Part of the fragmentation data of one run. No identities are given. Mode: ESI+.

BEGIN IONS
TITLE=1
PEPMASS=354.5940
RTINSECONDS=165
334.082 100
343.087 90
325.075 81
340.210 32
303.084 26
177.059 22
342.073 16
351.201 16
237.027 16
129.055 14
END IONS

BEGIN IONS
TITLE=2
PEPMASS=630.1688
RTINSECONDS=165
303.084 100
630.170 69
153.016 45
627.358 45
476.116 34
301.072 29
177.056 23
465.137 22
304.089 20
449.142 18
END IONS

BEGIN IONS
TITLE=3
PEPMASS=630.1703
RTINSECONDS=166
303.086 100
630.172 58
476.117 27
153.016 26
627.353 22
449.146 17
465.141 16
177.052 14
377.052 12
359.040 11
END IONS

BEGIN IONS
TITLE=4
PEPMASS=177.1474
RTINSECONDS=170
145.028 100
149.060 72
117.092 62
135.041 62
101.092 57
89.034 40
117.030 32
146.034 28
148.046 26
END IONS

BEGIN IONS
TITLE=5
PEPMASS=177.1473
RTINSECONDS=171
145.029 100
177.149 80
117.034 59
117.087 56
146.031 52
149.062 42
99.080 32
139.950 22
128.948 20
89.039 15
END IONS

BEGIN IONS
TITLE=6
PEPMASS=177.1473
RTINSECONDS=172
145.027 100
101.097 26
117.034 22
149.058 21
117.100 16
177.151 12
134.000 10
131.976 10
134.032 10
117.019 8
END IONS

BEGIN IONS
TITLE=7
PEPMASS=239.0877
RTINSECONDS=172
239.087 100
98.973 4
181.156 4
107.083 4
133.098 3
END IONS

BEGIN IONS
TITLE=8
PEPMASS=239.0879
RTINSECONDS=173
239.088 100
177.051 4
81.075 4
225.062 4
236.995 4
195.059 4
207.098 4
147.047 4
171.031 3
237.089 3
END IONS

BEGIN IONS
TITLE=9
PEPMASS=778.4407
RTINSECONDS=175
778.437 100
306.190 13
237.137 12
750.435 9
244.112 7
480.223 7
334.176 6
254.162 5
333.061 5
492.273 4
END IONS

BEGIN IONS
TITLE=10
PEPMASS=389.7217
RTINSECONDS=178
389.721 100
130.062 25
375.719 14
354.205 14
244.103 13
239.134 11
278.163 10
121.962 10
303.125 9
148.086 9
END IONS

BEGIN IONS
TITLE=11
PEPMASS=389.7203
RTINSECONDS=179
389.720 100
375.719 36
340.703 17
86.096 15
376.217 14
207.058 12
387.203 11
354.205 9
342.163 9
159.087 9
END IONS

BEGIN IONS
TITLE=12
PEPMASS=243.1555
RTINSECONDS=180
243.156 100
96.088 6
184.094 6
241.132 4
177.977 4
END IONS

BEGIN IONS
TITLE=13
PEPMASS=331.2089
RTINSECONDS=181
331.208 100
329.193 34
END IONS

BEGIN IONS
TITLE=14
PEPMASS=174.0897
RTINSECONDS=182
174.092 100
134.057 13
124.046 10
129.018 9
147.989 9
127.093 8
133.013 6
END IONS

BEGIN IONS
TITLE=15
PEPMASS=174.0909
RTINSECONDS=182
174.089 100
134.056 15
154.073 11
140.950 8
91.056 6
119.033 6
150.008 6
134.038 4
END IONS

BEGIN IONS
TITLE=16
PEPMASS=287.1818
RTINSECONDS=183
287.181 100
174.091 2
145.032 2
272.804 2
270.094 2
115.075 2
285.165 2
177.053 2
281.184 2
243.177 1
END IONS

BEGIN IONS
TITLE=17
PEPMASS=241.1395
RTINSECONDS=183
241.142 100
191.073 10
189.094 10
END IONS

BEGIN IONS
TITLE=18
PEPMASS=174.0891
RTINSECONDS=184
174.089 100
145.071 29
154.075 17
124.044 10
95.089 9
151.026 8
153.062 8
115.070 5
END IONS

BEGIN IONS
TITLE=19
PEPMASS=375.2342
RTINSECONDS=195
375.231 100
178.108 14
199.133 12
267.171 12
305.173 11
373.218 11
305.069 9
313.068 9
133.081 8
167.080 7
END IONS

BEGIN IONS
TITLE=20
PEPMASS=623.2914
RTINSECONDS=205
281.173 100
282.177 25
207.140 16
135.119 10
245.935 7
297.126 7
605.279 7
621.366 7
620.259 7
620.330 6
END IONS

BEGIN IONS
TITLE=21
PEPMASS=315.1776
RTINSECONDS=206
315.176 100
177.053 7
264.075 6
288.690 6
105.035 5
282.107 5
205.075 5
167.036 5
238.032 5
177.107 5
END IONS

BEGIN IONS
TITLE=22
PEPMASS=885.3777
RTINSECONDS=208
885.374 100
146.064 39
217.133 30
157.098 27
330.139 25
185.097 20
276.106 17
286.135 15
373.127 14
331.144 14
END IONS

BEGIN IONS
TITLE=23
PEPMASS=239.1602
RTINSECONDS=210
239.162 100
85.025 10
95.086 10
221.172 8
END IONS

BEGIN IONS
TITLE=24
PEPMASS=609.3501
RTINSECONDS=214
307.262 100
289.246 50
305.243 33
295.264 32
273.153 30
207.069 28
301.067 27
555.316 27
277.249 25
413.126 25
END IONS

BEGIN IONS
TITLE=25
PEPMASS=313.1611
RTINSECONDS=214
313.157 100
177.054 32
192.031 20
228.063 12
286.066 12
204.084 10
299.195 10
257.031 9
281.175 8
142.077 6
END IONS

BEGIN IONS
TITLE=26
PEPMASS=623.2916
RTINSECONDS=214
281.173 100
299.186 71
282.178 16
207.140 10
300.183 8
171.113 7
105.069 5
END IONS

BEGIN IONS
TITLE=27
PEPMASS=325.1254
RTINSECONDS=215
325.125 100
306.145 20
300.139 16
231.154 12
147.003 12
177.011 9
323.185 9
87.043 9
142.995 8
312.172 8
END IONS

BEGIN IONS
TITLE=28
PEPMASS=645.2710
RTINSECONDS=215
645.274 100
483.216 21
331.119 5
423.256 4
642.352 4
170.097 4
285.226 4
329.048 4
643.767 4
326.111 4
END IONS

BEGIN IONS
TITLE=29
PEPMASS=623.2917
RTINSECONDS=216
281.173 100
299.184 59
282.176 22
207.137 18
376.664 13
300.188 10
227.128 6
443.230 5
376.706 5
332.129 5
END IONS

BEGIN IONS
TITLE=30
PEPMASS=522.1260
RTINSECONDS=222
274.069 100
522.124 56
275.072 13
231.050 9
END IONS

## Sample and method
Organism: Citrus sinensis
Mass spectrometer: maXis 4G
Material: leaf
Extract: ethanol (100%)
Data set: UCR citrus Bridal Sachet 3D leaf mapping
